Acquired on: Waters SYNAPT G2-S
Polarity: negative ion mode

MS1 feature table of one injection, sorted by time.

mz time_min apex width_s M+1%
375.8434 6.70 3.5e2 17 -
195.9129 6.70 3.3e2 9 -
494.7930 6.70 3.3e2 9 -
505.8095 6.70 3.0e2 13 -
87.9258 6.70 2.6e2 8 -
396.8902 6.72 5.7e2 19 -
987.5796 6.72 5.6e2 5 -
360.2439 6.72 5.5e2 7 -
191.9427 6.72 2.7e2 14 -
492.7920 6.72 2.0e2 14 -
145.9414 6.72 1.8e2 6 -
322.8873 6.72 1.5e2 13 -
338.8612 6.74 4.9e2 21 -
340.8591 6.74 4.9e2 15 -
396.8839 6.74 4.2e2 6 -
180.9004 6.74 4.0e2 18 -
356.8339 6.74 3.3e2 38 -
391.8896 6.74 2.5e2 17 -
333.8972 6.74 2.3e2 7 -
196.8852 6.74 2.1e2 6 -
162.9337 6.74 1.5e2 11 -
420.2174 6.75 6.4e2 7 -
236.9311 6.75 5.8e2 8 -
199.0449 6.75 5.1e2 13 -
435.1721 6.75 4.2e2 11 -
388.8757 6.75 2.6e2 8 -
136.9841 6.78 6.4e2 18 -
230.9574 6.78 5.4e2 11 -
231.9354 6.78 4.7e2 19 -
136.9108 6.78 3.3e2 21 -
453.1636 6.78 3.2e2 11 -
318.8957 6.78 2.5e2 8 -
327.2226 6.78 2.3e2 10 -
385.2343 6.78 2.2e2 14 -
233.1547 6.78 2.0e2 9 -
209.1200 6.78 1.9e2 11 -
186.9337 6.78 1.8e2 11 -
182.9224 6.80 6.7e2 31 -
242.9451 6.80 4.8e2 10 -
308.8631 6.80 4.3e2 30 -
253.0774 6.80 4.1e2 6 -
466.8181 6.80 2.2e2 13 -
323.9003 6.80 2.0e2 6 -
394.8933 6.82 8.5e2 37 -
228.9612 6.82 5.2e2 10 -
59.0137 6.82 4.0e2 6 -
494.7808 6.82 3.9e2 8 -
339.8322 6.82 2.8e2 11 -
274.8602 6.82 2.1e2 15 -
196.8966 6.82 2.0e2 9 -
331.1965 6.82 1.9e2 9 -
521.7791 6.83 4.2e2 4 -
167.9762 6.83 2.7e2 20 -
350.8627 6.83 2.7e2 14 -
266.8795 6.83 2.6e2 10 -
311.8362 6.83 2.6e2 20 -
269.1413 6.83 2.3e2 8 -
264.8753 6.83 2.0e2 7 -
194.9264 6.83 1.8e2 11 -
191.9348 6.85 5.0e2 45 -
238.9175 6.85 2.2e2 8 -
146.9238 6.85 1.8e2 15 -
359.8743 6.85 1.7e2 13 -
173.0831 6.85 1.6e2 11 -
196.0266 6.85 1.6e2 11 -
285.0825 6.87 7.1e2 17 -
352.8626 6.87 5.8e2 7 -
262.8630 6.87 3.2e2 7 -
310.8621 6.87 1.6e2 7 -
311.9373 6.88 4.8e2 10 -
375.1685 6.88 4.6e2 5 -
103.0145 6.88 3.5e2 28 -
313.1697 6.88 3.5e2 7 -
198.9390 6.88 2.7e2 17 -
341.1108 6.88 2.6e2 7 -
239.1304 6.88 2.2e2 6 -
161.9265 6.90 3.0e2 41 -
164.9276 6.90 2.7e2 19 -
242.1809 6.90 2.3e2 12 -
309.1753 6.90 1.5e2 9 -
243.1260 6.92 2.8e2 5 -
145.9432 6.92 2.1e2 6 -
196.9207 6.92 2.1e2 8 -
115.9210 6.92 1.7e2 6 -
207.9781 6.94 5.6e2 6 -
249.0350 6.94 4.2e2 11 -
187.9297 6.94 3.1e2 25 -
197.1192 6.94 2.8e2 15 -
204.9947 6.95 4.5e2 19 -
267.8716 6.95 3.5e2 5 -
147.9419 6.95 3.1e2 25 -
217.8618 6.95 2.9e2 19 -
154.9757 6.95 2.8e2 7 -
388.8746 6.95 2.8e2 10 -
367.2300 6.95 2.0e2 12 -
290.8933 6.95 2.0e2 12 -
229.8764 6.95 1.9e2 11 -
251.0951 6.97 5.5e2 5 -
338.8626 6.97 4.8e2 20 -
225.1149 6.97 4.4e2 33 -
